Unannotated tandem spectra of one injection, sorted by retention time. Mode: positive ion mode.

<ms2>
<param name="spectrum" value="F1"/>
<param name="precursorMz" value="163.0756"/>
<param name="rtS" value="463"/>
<masses>105.033 98.964 124.073 163.078 106.038 148.086 80.077</masses>
<heights>1.000 0.745 0.602 0.592 0.531 0.459 0.051</heights>
</ms2>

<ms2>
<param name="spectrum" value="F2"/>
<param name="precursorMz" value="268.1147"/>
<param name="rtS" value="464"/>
<masses>186.117 212.142 101.066 172.095 93.067 200.124 252.169 97.102 175.203 207.138 208.103 110.106 187.096 112.078</masses>
<heights>1.000 0.426 0.420 0.407 0.358 0.346 0.346 0.333 0.327 0.327 0.327 0.321 0.303 0.278</heights>
</ms2>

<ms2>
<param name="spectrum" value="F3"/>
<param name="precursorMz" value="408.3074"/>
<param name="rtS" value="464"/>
<masses>250.179 221.178 406.348 206.151 251.181 81.020 266.177 177.172 192.135 88.067 94.023 150.092 369.219 362.317</masses>
<heights>1.000 0.717 0.498 0.319 0.319 0.311 0.303 0.299 0.291 0.287 0.287 0.283 0.267 0.255</heights>
</ms2>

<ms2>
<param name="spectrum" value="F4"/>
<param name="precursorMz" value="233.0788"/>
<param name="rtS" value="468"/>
<masses>233.078 172.097 158.077 173.106 88.047 176.094 185.095 87.044 172.118 208.063 119.088 189.112 209.137 140.069</masses>
<heights>1.000 0.209 0.117 0.115 0.113 0.111 0.109 0.107 0.104 0.100 0.093 0.087 0.085 0.081</heights>
</ms2>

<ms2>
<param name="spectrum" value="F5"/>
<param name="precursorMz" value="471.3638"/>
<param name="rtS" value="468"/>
<masses>471.366 469.372 135.102 307.166 312.275 233.995 250.159 338.109 159.117 222.119 123.036 259.093 121.103 219.077</masses>
<heights>1.000 0.098 0.085 0.080 0.080 0.079 0.078 0.078 0.074 0.072 0.070 0.070 0.069 0.069</heights>
</ms2>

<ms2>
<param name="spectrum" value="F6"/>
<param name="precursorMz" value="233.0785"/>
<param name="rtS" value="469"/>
<masses>233.080 172.095 173.098 166.057 174.068 158.080 91.053 107.062 176.068 191.883 96.935 151.939 163.088 157.072</masses>
<heights>1.000 0.722 0.227 0.146 0.141 0.132 0.128 0.128 0.125 0.100 0.093 0.088 0.081 0.065</heights>
</ms2>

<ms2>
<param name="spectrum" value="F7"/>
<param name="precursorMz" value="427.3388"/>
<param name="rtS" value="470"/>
<masses>427.339 301.211 425.281 185.127 231.172 163.071 169.105 86.064 328.332 180.036 191.181 109.109 229.157 425.344</masses>
<heights>1.000 0.190 0.137 0.118 0.118 0.113 0.107 0.104 0.104 0.093 0.092 0.090 0.090 0.088</heights>
</ms2>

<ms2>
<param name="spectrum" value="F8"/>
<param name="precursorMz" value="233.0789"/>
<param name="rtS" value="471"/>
<masses>233.080 172.097 87.044 139.989 173.103 86.056 205.139 219.990 215.099 74.899 204.815 130.083 136.090 188.904</masses>
<heights>1.000 0.578 0.187 0.090 0.090 0.083 0.082 0.078 0.075 0.070 0.057 0.055 0.037 0.030</heights>
</ms2>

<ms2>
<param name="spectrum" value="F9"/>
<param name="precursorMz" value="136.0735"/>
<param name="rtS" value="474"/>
<masses>136.074 116.153</masses>
<heights>1.000 0.035</heights>
</ms2>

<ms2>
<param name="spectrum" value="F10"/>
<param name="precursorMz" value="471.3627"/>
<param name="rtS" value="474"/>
<masses>471.365 261.113 469.365 175.098 281.137 222.139 336.928 166.088 262.128 419.250 89.060 155.104 431.349 225.249</masses>
<heights>1.000 0.351 0.261 0.217 0.204 0.201 0.201 0.197 0.194 0.194 0.191 0.191 0.191 0.187</heights>
</ms2>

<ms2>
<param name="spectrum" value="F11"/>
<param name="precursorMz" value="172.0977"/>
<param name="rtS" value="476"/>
<masses>172.100 87.046 154.970 113.094</masses>
<heights>1.000 0.254 0.228 0.212</heights>
</ms2>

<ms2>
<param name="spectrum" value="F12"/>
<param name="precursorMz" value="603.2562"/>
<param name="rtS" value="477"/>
<masses>365.138 261.110 366.138 244.102 601.264 104.068 417.234 290.156 290.082 600.484 225.963 368.274 356.143 381.302</masses>
<heights>1.000 0.566 0.417 0.207 0.187 0.184 0.181 0.172 0.161 0.161 0.155 0.152 0.149 0.149</heights>
</ms2>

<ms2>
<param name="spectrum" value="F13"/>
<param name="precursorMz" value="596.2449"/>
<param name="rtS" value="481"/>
<masses>365.137 366.142 261.106 253.272 571.322 593.379 164.922 301.146 461.832 337.111 295.023 212.074 335.172 547.343</masses>
<heights>1.000 0.470 0.313 0.229 0.219 0.219 0.198 0.198 0.191 0.179 0.169 0.166 0.163 0.163</heights>
</ms2>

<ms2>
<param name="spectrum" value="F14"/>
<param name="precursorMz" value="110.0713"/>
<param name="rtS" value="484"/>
<masses>110.075 98.017 98.129</masses>
<heights>1.000 0.154 0.041</heights>
</ms2>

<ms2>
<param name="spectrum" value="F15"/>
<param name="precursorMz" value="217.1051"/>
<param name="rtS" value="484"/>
<masses>217.106 204.155 135.932 95.084 150.938 159.084 175.093 183.104 105.031 86.060 97.064 101.058 203.088 201.082</masses>
<heights>1.000 0.381 0.365 0.323 0.286 0.286 0.281 0.270 0.254 0.233 0.233 0.222 0.222 0.201</heights>
</ms2>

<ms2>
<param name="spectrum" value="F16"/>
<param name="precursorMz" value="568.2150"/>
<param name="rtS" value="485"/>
<masses>337.104 254.104 365.125 298.053 341.219 286.174 102.067 447.781 551.452 147.120 320.283 255.158 172.093 123.113</masses>
<heights>1.000 0.218 0.211 0.181 0.164 0.153 0.146 0.136 0.136 0.129 0.129 0.127 0.124 0.120</heights>
</ms2>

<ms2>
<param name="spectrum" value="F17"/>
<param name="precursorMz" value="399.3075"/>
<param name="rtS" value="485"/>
<masses>399.312 397.331 180.130 83.087 113.135 361.105 273.085 301.219 379.375 109.100 181.094 261.117 383.343 397.283</masses>
<heights>1.000 0.767 0.577 0.496 0.467 0.445 0.438 0.438 0.431 0.416 0.387 0.387 0.380 0.365</heights>
</ms2>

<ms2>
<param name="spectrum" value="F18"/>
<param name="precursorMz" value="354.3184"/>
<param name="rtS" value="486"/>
<masses>331.301 354.319 313.292 113.080 103.058 115.074 129.123 331.345 295.211 314.302 349.295 101.044 77.013 221.154</masses>
<heights>1.000 0.780 0.424 0.376 0.342 0.302 0.281 0.247 0.237 0.207 0.207 0.200 0.190 0.190</heights>
</ms2>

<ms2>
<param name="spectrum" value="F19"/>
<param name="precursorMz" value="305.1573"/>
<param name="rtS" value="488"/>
<masses>305.154 245.156 194.098 124.082 220.070 303.144 174.100 245.228 89.062 203.179 105.031 188.077 88.974 202.135</masses>
<heights>1.000 0.485 0.320 0.314 0.284 0.266 0.260 0.254 0.249 0.249 0.243 0.243 0.225 0.213</heights>
</ms2>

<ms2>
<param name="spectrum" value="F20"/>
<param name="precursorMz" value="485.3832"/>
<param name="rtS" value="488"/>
<masses>485.385 254.097 483.336 448.867 255.097 303.020 228.117 313.269 146.080 391.294 428.349 240.111 446.272 233.159</masses>
<heights>1.000 0.361 0.333 0.261 0.249 0.249 0.245 0.245 0.241 0.241 0.233 0.217 0.217 0.213</heights>
</ms2>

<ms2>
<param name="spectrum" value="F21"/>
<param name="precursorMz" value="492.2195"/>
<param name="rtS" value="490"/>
<masses>261.110 465.265 173.102 484.847 161.101 255.060 185.136 395.276 105.035 300.295 177.111 369.258 476.378 115.113</masses>
<heights>1.000 0.510 0.482 0.482 0.469 0.469 0.461 0.461 0.441 0.434 0.427 0.427 0.406 0.399</heights>
</ms2>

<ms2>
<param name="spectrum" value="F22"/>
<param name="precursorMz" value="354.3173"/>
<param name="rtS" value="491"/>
<masses>331.301 354.320 332.307 99.063 141.110 313.292 95.018 111.114 185.157 101.042 166.090 81.066 113.076 183.096</masses>
<heights>1.000 0.938 0.425 0.376 0.369 0.352 0.233 0.230 0.230 0.223 0.219 0.206 0.195 0.192</heights>
</ms2>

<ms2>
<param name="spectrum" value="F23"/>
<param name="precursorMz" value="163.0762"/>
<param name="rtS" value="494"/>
<masses>163.073 105.037 122.060 115.965 86.940</masses>
<heights>1.000 0.860 0.305 0.245 0.190</heights>
</ms2>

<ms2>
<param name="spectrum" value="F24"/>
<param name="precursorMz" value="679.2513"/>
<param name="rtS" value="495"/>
<masses>365.137 337.105 366.139 338.109 117.090 367.140 663.450 333.020 273.204 366.202 460.317 267.177 677.504 218.107</masses>
<heights>1.000 0.594 0.264 0.137 0.045 0.045 0.038 0.037 0.033 0.033 0.031 0.029 0.029 0.029</heights>
</ms2>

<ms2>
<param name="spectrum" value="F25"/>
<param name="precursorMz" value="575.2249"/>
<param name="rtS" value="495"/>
<masses>337.103 365.136 261.111 339.109 254.939 312.155 261.143 407.420 367.149 463.241 142.100 499.361 99.122 259.092</masses>
<heights>1.000 0.640 0.446 0.211 0.164 0.164 0.159 0.152 0.150 0.150 0.147 0.147 0.145 0.145</heights>
</ms2>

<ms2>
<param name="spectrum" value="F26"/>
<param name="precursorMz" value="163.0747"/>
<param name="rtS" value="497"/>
<masses>105.032 163.078 89.115 119.977 122.081 116.964 161.099</masses>
<heights>1.000 0.567 0.360 0.323 0.232 0.213 0.201</heights>
</ms2>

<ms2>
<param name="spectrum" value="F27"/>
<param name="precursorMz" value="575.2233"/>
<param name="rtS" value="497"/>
<masses>261.111 365.138 337.105 338.108 233.082 337.180 262.112 271.199 138.111 233.050 525.275 366.152 129.090 439.356</masses>
<heights>1.000 0.941 0.528 0.441 0.302 0.302 0.288 0.264 0.247 0.222 0.212 0.205 0.201 0.198</heights>
</ms2>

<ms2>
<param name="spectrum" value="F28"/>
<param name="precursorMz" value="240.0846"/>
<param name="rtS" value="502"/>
<masses>105.035 194.078 172.099 163.074 240.086 96.087 174.100 89.062 225.112 126.968 167.078 80.948 137.073 177.098</masses>
<heights>1.000 0.607 0.595 0.558 0.540 0.423 0.399 0.374 0.350 0.301 0.294 0.282 0.245 0.233</heights>
</ms2>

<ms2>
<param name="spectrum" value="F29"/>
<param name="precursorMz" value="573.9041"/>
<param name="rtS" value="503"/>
<masses>337.107 365.137 573.901 565.386 133.086 144.077 261.109 481.508 571.472 565.898 385.255 175.135 402.786 377.232</masses>
<heights>1.000 0.805 0.641 0.569 0.554 0.528 0.482 0.456 0.420 0.359 0.323 0.318 0.318 0.308</heights>
</ms2>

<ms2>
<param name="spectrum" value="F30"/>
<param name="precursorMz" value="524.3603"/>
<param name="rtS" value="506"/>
<masses>524.362 337.104 214.155 115.110 166.093 151.126 210.118 330.251 477.125 163.078 487.352 398.349 293.148 324.051</masses>
<heights>1.000 0.499 0.286 0.240 0.199 0.185 0.165 0.160 0.158 0.156 0.149 0.146 0.144 0.140</heights>
</ms2>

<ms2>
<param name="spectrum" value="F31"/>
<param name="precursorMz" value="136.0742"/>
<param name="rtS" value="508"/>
<masses>136.076 107.056 93.963 95.063</masses>
<heights>1.000 0.567 0.346 0.221</heights>
</ms2>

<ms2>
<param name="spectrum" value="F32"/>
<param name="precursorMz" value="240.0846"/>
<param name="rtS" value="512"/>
<masses>172.095 194.054 172.135 87.040 126.067 158.077 133.085 217.034 109.100 139.991 163.078 176.960 111.116 105.035</masses>
<heights>1.000 0.356 0.299 0.276 0.253 0.241 0.211 0.207 0.184 0.184 0.180 0.176 0.172 0.169</heights>
</ms2>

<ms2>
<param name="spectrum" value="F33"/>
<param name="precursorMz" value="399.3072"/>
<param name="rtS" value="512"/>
<masses>338.344 339.345 399.312 114.090 321.316 282.272 282.316 123.116 315.123 351.338 389.699 175.006 397.211 124.084</masses>
<heights>1.000 0.633 0.633 0.421 0.388 0.266 0.266 0.227 0.216 0.201 0.201 0.198 0.198 0.194</heights>
</ms2>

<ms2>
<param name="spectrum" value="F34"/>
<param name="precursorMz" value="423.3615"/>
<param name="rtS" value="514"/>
<masses>161.137 179.178 219.176 327.269 365.139 189.169 271.236 346.314 359.321 421.420 239.179 337.111 361.200 147.113</masses>
<heights>1.000 0.771 0.664 0.631 0.615 0.590 0.590 0.582 0.525 0.492 0.484 0.459 0.459 0.451</heights>
</ms2>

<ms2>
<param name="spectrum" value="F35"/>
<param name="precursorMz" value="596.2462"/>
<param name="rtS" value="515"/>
<masses>365.137 337.109 366.129 262.109 353.219 594.662 367.153 134.052 172.039 172.095 178.089 227.130 566.282 235.079</masses>
<heights>1.000 0.202 0.189 0.141 0.139 0.118 0.116 0.114 0.114 0.112 0.112 0.112 0.108 0.104</heights>
</ms2>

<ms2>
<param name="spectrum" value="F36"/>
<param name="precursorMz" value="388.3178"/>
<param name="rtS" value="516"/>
<masses>388.319 149.024 265.293 320.177 386.390 167.039 89.061 303.913 279.161 386.310 113.133 214.161 331.101 371.149</masses>
<heights>1.000 0.166 0.126 0.124 0.119 0.115 0.114 0.104 0.099 0.097 0.096 0.094 0.094 0.088</heights>
</ms2>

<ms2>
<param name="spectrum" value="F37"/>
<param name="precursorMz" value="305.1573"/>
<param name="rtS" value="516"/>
<masses>305.159 220.091 200.116 166.052 176.078 186.111 262.828 161.117 145.004 246.962 142.057 303.186 239.151 177.848</masses>
<heights>1.000 0.352 0.275 0.254 0.254 0.238 0.238 0.223 0.218 0.202 0.197 0.187 0.093 0.078</heights>
</ms2>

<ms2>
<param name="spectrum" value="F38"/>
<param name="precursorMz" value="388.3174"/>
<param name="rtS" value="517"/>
<masses>388.321 107.967 133.089 214.160 148.031 164.911 172.125 310.205 255.152 331.191 371.221 159.091 113.130 163.076</masses>
<heights>1.000 0.313 0.303 0.299 0.294 0.289 0.261 0.261 0.256 0.251 0.246 0.242 0.228 0.228</heights>
</ms2>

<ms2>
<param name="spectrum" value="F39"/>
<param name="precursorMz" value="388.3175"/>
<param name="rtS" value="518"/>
<masses>388.317 303.854 129.056 212.129 275.106 100.076 253.133 371.213 166.088 184.886 191.903 149.022 183.157 386.295</masses>
<heights>1.000 0.186 0.164 0.156 0.146 0.134 0.129 0.129 0.127 0.117 0.107 0.104 0.099 0.099</heights>
</ms2>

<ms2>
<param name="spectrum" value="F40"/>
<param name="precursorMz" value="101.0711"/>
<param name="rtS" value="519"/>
<masses>101.069 100.073 99.947 100.932</masses>
<heights>1.000 0.592 0.449 0.245</heights>
</ms2>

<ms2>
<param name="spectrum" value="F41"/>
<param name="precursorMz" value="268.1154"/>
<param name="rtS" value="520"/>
<masses>268.114 186.112 172.097 187.122 194.084 109.098 159.079 193.116 235.125 174.087 250.181 87.053 101.058 173.104</masses>
<heights>1.000 0.226 0.190 0.102 0.100 0.099 0.092 0.092 0.091 0.088 0.085 0.081 0.081 0.081</heights>
</ms2>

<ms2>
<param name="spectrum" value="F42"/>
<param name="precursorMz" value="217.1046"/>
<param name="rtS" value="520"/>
<masses>217.105 158.080 200.121 107.083 111.086 157.104 112.075 101.060 177.116 174.105 178.150 116.070 115.967 183.093</masses>
<heights>1.000 0.308 0.206 0.197 0.178 0.178 0.156 0.152 0.152 0.133 0.130 0.124 0.105 0.086</heights>
</ms2>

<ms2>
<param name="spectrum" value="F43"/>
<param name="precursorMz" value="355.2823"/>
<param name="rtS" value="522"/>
<masses>355.278 353.353 286.053 184.978 228.129 294.228 172.114 207.968 283.228 80.950 277.241 310.825 243.093 254.108</masses>
<heights>1.000 0.286 0.140 0.134 0.119 0.111 0.104 0.104 0.100 0.098 0.098 0.098 0.096 0.092</heights>
</ms2>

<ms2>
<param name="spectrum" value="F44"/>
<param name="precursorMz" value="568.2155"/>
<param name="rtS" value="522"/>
<masses>254.102 337.106 338.108 172.097 251.128 365.137 255.106 348.719 446.272 566.618 137.094 383.145 185.135 300.116</masses>
<heights>1.000 0.931 0.629 0.412 0.370 0.366 0.333 0.333 0.329 0.329 0.301 0.301 0.287 0.287</heights>
</ms2>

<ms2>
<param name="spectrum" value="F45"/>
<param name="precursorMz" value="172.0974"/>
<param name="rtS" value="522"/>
<masses>172.095 112.076 155.124</masses>
<heights>1.000 0.264 0.161</heights>
</ms2>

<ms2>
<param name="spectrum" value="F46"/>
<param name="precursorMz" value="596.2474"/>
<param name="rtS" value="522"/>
<masses>365.135 337.104 367.144 254.101 133.087 172.094 365.193 420.066 176.136 291.136 366.139 242.842 594.422 290.153</masses>
<heights>1.000 0.212 0.169 0.149 0.147 0.127 0.125 0.125 0.124 0.124 0.124 0.122 0.122 0.118</heights>
</ms2>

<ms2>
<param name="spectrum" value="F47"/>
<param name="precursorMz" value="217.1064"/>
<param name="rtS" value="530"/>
<masses>217.107 158.083 172.099 145.078 102.067 170.192 146.080 98.056 123.025 158.964 121.103 200.119 176.094 135.118</masses>
<heights>1.000 0.505 0.269 0.258 0.221 0.218 0.203 0.192 0.184 0.181 0.173 0.170 0.166 0.162</heights>
</ms2>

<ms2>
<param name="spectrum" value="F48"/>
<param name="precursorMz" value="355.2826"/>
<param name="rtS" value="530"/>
<masses>355.283 353.357 102.078 149.146 172.103 240.080 115.020 130.106 170.057 336.331 162.923 320.255 265.069 326.249</masses>
<heights>1.000 0.229 0.175 0.151 0.151 0.147 0.142 0.135 0.135 0.135 0.132 0.132 0.130 0.128</heights>
</ms2>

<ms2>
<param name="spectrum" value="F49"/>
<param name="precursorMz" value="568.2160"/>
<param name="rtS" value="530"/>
<masses>337.105 254.099 252.128 338.111 172.098 115.112 565.339 566.507 395.221 147.053 365.197 371.241 429.288 272.701</masses>
<heights>1.000 0.373 0.242 0.235 0.195 0.188 0.174 0.162 0.157 0.153 0.153 0.150 0.150 0.146</heights>
</ms2>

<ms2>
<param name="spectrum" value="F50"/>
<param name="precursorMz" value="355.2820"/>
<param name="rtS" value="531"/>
<masses>355.283 353.359 189.128 124.044 115.095 328.155 321.294 338.262 313.322 219.097 181.035 145.118 190.102 293.202</masses>
<heights>1.000 0.350 0.281 0.254 0.228 0.214 0.185 0.185 0.175 0.165 0.162 0.158 0.155 0.155</heights>
</ms2>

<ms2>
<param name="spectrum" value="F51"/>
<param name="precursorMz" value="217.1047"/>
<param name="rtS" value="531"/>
<masses>217.104 85.103 158.084 198.051 112.073 177.098 159.083 107.903 158.057 193.016 172.117 189.111 212.970</masses>
<heights>1.000 0.184 0.157 0.149 0.124 0.119 0.105 0.100 0.092 0.081 0.068 0.038 0.014</heights>
</ms2>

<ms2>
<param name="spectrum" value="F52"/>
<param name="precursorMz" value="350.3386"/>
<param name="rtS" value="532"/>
<masses>350.341 151.099 177.069 146.988 136.055 133.085 155.117 213.149 223.094 268.815 152.101 165.161 249.116 90.090</masses>
<heights>1.000 0.297 0.164 0.162 0.156 0.154 0.154 0.149 0.149 0.149 0.143 0.130 0.130 0.125</heights>
</ms2>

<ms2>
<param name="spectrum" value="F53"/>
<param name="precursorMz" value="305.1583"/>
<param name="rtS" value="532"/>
<masses>305.161 303.251 113.130 82.947 188.115 121.044 244.897 246.141 260.236 243.118 124.113 303.168 303.139 202.087</masses>
<heights>1.000 0.298 0.288 0.278 0.263 0.259 0.259 0.229 0.224 0.210 0.185 0.185 0.181 0.176</heights>
</ms2>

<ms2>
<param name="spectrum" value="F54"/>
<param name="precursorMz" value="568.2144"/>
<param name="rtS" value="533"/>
<masses>337.104 338.107 254.098 172.094 151.111 545.493 479.211 351.181 174.163 365.145 565.392 130.160 359.279 271.154</masses>
<heights>1.000 0.323 0.312 0.139 0.127 0.123 0.121 0.119 0.118 0.116 0.109 0.107 0.107 0.105</heights>
</ms2>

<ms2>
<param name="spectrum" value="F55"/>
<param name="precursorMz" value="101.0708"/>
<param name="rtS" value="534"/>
<masses>101.073 84.043</masses>
<heights>1.000 0.381</heights>
</ms2>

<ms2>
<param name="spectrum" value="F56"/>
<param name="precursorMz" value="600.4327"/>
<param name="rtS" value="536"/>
<masses>365.136 173.154 115.115 214.154 261.109 81.034 429.282 115.073 371.240 301.222 366.142 118.098 306.170 487.322</masses>
<heights>1.000 0.850 0.828 0.580 0.423 0.335 0.329 0.304 0.304 0.295 0.226 0.219 0.216 0.216</heights>
</ms2>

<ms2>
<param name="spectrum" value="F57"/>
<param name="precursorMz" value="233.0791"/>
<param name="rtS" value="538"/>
<masses>172.094 233.078 192.091 173.065 109.073 190.907 167.050 217.077 87.043 215.134 149.092 171.138 146.988 176.039</masses>
<heights>1.000 0.978 0.238 0.203 0.190 0.178 0.175 0.168 0.162 0.159 0.156 0.152 0.146 0.140</heights>
</ms2>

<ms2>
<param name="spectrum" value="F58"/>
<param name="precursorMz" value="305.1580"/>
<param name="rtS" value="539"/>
<masses>305.159 303.142 265.118 126.101 136.076 220.073 132.986 164.131 303.238 113.099 189.029 113.059 80.948 236.936</masses>
<heights>1.000 0.254 0.182 0.168 0.168 0.159 0.150 0.150 0.142 0.139 0.139 0.133 0.130 0.130</heights>
</ms2>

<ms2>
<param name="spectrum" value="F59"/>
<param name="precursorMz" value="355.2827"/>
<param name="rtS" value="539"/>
<masses>355.283 240.083 129.070 321.783 263.005 160.917 172.109 143.117 337.287 87.046 283.182 214.059 240.971 153.014</masses>
<heights>1.000 0.107 0.094 0.094 0.091 0.090 0.090 0.087 0.085 0.084 0.084 0.082 0.082 0.076</heights>
</ms2>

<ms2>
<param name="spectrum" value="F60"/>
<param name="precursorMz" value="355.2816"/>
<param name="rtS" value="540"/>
<masses>355.281 353.350 281.024 143.116 86.058 155.141 123.115 130.122 244.033 319.248 91.981 172.096 169.122 155.106</masses>
<heights>1.000 0.171 0.153 0.127 0.125 0.118 0.116 0.116 0.116 0.110 0.106 0.094 0.092 0.090</heights>
</ms2>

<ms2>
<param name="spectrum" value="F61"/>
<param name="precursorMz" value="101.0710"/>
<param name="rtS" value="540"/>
<masses>101.070 91.949</masses>
<heights>1.000 0.122</heights>
</ms2>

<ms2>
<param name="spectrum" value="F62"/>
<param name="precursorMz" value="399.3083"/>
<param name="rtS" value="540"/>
<masses>399.307 172.098 397.291 270.142 329.244 337.107 254.108 356.236 397.199 203.068 148.089 353.068 256.105 186.889</masses>
<heights>1.000 0.249 0.238 0.164 0.164 0.164 0.156 0.151 0.146 0.133 0.123 0.123 0.120 0.115</heights>
</ms2>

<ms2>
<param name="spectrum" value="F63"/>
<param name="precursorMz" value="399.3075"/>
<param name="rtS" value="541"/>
<masses>399.309 254.099 397.289 300.156 397.385 255.155 191.024 397.349 173.101 340.103 261.118 175.064 288.944 351.324</masses>
<heights>1.000 0.301 0.217 0.153 0.148 0.122 0.115 0.112 0.110 0.110 0.107 0.105 0.105 0.105</heights>
</ms2>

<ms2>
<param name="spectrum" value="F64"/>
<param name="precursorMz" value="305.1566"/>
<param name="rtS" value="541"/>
<masses>305.158 285.128 267.096 190.910 121.083 151.031 97.062 230.097 256.064 287.106 135.002 303.140 200.104 220.063</masses>
<heights>1.000 0.197 0.193 0.190 0.184 0.177 0.161 0.161 0.161 0.157 0.144 0.144 0.138 0.134</heights>
</ms2>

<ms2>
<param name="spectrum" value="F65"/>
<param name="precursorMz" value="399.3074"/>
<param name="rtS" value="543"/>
<masses>399.309 296.291 397.320 136.023 335.190 352.807 397.307 382.798 327.194 138.038 303.165 297.291 329.242 367.362</masses>
<heights>1.000 0.227 0.227 0.187 0.176 0.150 0.136 0.133 0.130 0.127 0.127 0.125 0.125 0.125</heights>
</ms2>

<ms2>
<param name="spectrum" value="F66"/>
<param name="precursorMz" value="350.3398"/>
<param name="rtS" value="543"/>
<masses>350.340 342.671 111.118 156.183 232.040 197.165 345.877 183.155 209.024 158.976 124.119 281.137 114.088 177.135</masses>
<heights>1.000 0.222 0.219 0.209 0.209 0.194 0.187 0.175 0.168 0.165 0.159 0.159 0.156 0.156</heights>
</ms2>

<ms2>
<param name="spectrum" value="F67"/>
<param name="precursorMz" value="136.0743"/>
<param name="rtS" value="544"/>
<masses>136.078 109.078 119.062 117.960</masses>
<heights>1.000 0.511 0.411 0.376</heights>
</ms2>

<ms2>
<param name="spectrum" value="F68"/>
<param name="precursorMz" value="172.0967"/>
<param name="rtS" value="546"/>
<masses>172.095 113.071 87.042 114.088 125.089</masses>
<heights>1.000 0.521 0.325 0.111 0.043</heights>
</ms2>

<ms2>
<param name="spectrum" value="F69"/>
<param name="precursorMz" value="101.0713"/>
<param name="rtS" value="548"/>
<masses>101.072 100.077 100.110 100.047 101.111 100.962</masses>
<heights>1.000 0.397 0.250 0.206 0.093 0.083</heights>
</ms2>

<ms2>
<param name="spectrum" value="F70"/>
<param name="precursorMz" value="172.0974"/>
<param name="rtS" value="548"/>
<masses>172.099 123.166 87.044 105.096 132.057</masses>
<heights>1.000 0.284 0.256 0.228 0.133</heights>
</ms2>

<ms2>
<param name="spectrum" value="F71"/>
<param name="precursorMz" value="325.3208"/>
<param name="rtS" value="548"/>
<masses>325.321 90.977 172.099 222.091 284.810 268.124 173.099 164.116 241.110 154.970 169.066 307.166 323.307 95.090</masses>
<heights>1.000 0.304 0.261 0.249 0.249 0.245 0.213 0.206 0.202 0.194 0.190 0.190 0.190 0.186</heights>
</ms2>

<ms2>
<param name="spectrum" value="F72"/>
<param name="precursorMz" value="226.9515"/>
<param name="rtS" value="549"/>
<masses>90.978 158.964 186.979 105.035 114.112 148.072 173.128 129.137 129.108 185.127 209.160 143.957 146.068 135.132</masses>
<heights>1.000 0.548 0.385 0.380 0.380 0.361 0.361 0.337 0.283 0.259 0.253 0.229 0.199 0.193</heights>
</ms2>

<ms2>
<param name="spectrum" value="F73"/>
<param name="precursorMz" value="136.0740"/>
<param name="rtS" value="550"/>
<masses>109.077 118.971 120.060 119.055 95.065 122.085 133.981 116.836</masses>
<heights>1.000 0.615 0.542 0.510 0.490 0.385 0.354 0.208</heights>
</ms2>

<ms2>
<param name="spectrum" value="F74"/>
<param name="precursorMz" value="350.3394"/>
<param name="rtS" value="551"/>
<masses>350.343 89.060 151.099 283.021 208.123 293.117 127.094 95.082 197.059 97.070 252.223 348.144 147.113 333.314</masses>
<heights>1.000 0.173 0.173 0.160 0.154 0.154 0.149 0.147 0.139 0.136 0.134 0.128 0.126 0.126</heights>
</ms2>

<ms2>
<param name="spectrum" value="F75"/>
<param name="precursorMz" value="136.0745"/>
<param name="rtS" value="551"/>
<masses>136.075 128.882 120.040 95.061 96.082</masses>
<heights>1.000 0.271 0.203 0.177 0.134</heights>
</ms2>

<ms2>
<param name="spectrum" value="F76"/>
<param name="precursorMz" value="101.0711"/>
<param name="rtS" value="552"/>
<masses>101.070 81.023</masses>
<heights>1.000 0.014</heights>
</ms2>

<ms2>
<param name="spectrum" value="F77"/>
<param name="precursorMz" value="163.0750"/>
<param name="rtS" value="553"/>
<masses>163.078 105.034 121.077 123.073 136.085 147.089 119.975</masses>
<heights>1.000 0.744 0.554 0.554 0.430 0.281 0.273</heights>
</ms2>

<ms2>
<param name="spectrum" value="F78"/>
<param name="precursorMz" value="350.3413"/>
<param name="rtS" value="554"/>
<masses>350.343 227.124 186.113 266.123 223.091 332.183 172.096 305.148 125.091 207.175 233.085 210.179 331.177 335.154</masses>
<heights>1.000 0.315 0.282 0.269 0.264 0.259 0.255 0.255 0.245 0.245 0.245 0.241 0.241 0.241</heights>
</ms2>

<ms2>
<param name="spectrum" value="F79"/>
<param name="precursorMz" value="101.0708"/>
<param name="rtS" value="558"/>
<masses>101.071 100.075 100.950 101.106</masses>
<heights>1.000 0.227 0.224 0.204</heights>
</ms2>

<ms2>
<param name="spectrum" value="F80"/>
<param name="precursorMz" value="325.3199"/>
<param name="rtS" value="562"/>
<masses>323.146 257.150 285.277 311.224 185.124 184.889 172.092 323.200 184.978 85.101 129.049 227.118 259.143 285.199</masses>
<heights>1.000 0.948 0.948 0.914 0.897 0.880 0.793 0.793 0.776 0.741 0.741 0.724 0.707 0.672</heights>
</ms2>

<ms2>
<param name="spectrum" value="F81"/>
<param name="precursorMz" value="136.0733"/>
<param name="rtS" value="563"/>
<masses>115.896 93.067 109.073 119.062</masses>
<heights>1.000 0.978 0.800 0.689</heights>
</ms2>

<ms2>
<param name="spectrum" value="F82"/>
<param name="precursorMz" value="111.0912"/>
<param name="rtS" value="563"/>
<masses>111.091 77.104</masses>
<heights>1.000 0.062</heights>
</ms2>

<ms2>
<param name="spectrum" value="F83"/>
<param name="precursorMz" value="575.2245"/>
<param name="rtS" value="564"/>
<masses>365.136 337.106 261.109 338.103 233.078 320.069 286.096 366.138 370.918 265.143 141.033 222.011 261.154 263.921</masses>
<heights>1.000 0.871 0.633 0.500 0.333 0.307 0.303 0.273 0.250 0.239 0.227 0.227 0.216 0.212</heights>
</ms2>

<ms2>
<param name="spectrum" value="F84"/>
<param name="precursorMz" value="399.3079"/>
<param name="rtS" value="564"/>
<masses>399.309 245.115 254.101 263.127 201.022 190.900 197.939 352.332 192.020 365.235 85.098 265.143 380.359 397.215</masses>
<heights>1.000 0.434 0.315 0.170 0.158 0.154 0.154 0.151 0.148 0.148 0.145 0.141 0.141 0.141</heights>
</ms2>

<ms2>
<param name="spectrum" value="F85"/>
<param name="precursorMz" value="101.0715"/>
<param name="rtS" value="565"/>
<masses>101.070 78.773</masses>
<heights>1.000 0.164</heights>
</ms2>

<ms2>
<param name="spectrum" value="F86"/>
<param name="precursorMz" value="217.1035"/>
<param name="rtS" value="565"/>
<masses>217.105 158.083 164.090 105.041 101.062 90.973 157.950 186.080 200.136 175.072 80.946 176.112 179.975</masses>
<heights>1.000 0.173 0.115 0.111 0.089 0.085 0.085 0.080 0.072 0.062 0.060 0.054 0.047</heights>
</ms2>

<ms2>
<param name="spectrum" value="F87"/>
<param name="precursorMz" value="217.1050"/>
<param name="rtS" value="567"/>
<masses>217.105 149.109 87.049 158.082 80.946 175.103 90.978 159.111 203.137 191.090 176.094 177.085 145.066 172.096</masses>
<heights>1.000 0.185 0.173 0.173 0.162 0.162 0.148 0.139 0.139 0.131 0.125 0.125 0.122 0.105</heights>
</ms2>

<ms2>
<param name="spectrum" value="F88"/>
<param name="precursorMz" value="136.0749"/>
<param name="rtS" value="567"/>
<masses>136.076 119.060 108.085 120.057 109.075 116.992 91.053</masses>
<heights>1.000 0.292 0.271 0.255 0.245 0.245 0.229</heights>
</ms2>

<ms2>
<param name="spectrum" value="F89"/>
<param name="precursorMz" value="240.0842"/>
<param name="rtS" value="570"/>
<masses>240.086 87.046 163.077 172.098 158.080 173.102 200.119 105.034 184.206 186.100 198.099 221.118 165.078 155.070</masses>
<heights>1.000 0.401 0.392 0.344 0.339 0.304 0.286 0.260 0.251 0.238 0.234 0.216 0.211 0.207</heights>
</ms2>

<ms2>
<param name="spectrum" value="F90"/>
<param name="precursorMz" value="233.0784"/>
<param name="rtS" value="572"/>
<masses>233.082 172.098 173.102 190.905 109.080 192.912 165.093 177.098 190.130 122.022 192.130 136.074 175.006 191.126</masses>
<heights>1.000 0.468 0.366 0.343 0.198 0.180 0.174 0.163 0.154 0.148 0.148 0.145 0.145 0.137</heights>
</ms2>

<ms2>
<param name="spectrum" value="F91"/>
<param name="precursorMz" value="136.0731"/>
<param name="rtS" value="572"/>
<masses>136.075 118.867 97.078 109.076 94.066</masses>
<heights>1.000 0.313 0.308 0.271 0.047</heights>
</ms2>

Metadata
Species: Homo sapiens
MS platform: maXis (Bruker Daltonics maXis series)
Preparation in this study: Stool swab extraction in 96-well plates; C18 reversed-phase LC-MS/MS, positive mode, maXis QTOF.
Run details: material: human stool
Title: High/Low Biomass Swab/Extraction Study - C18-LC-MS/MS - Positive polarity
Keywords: HighBiomass, LowBiomass
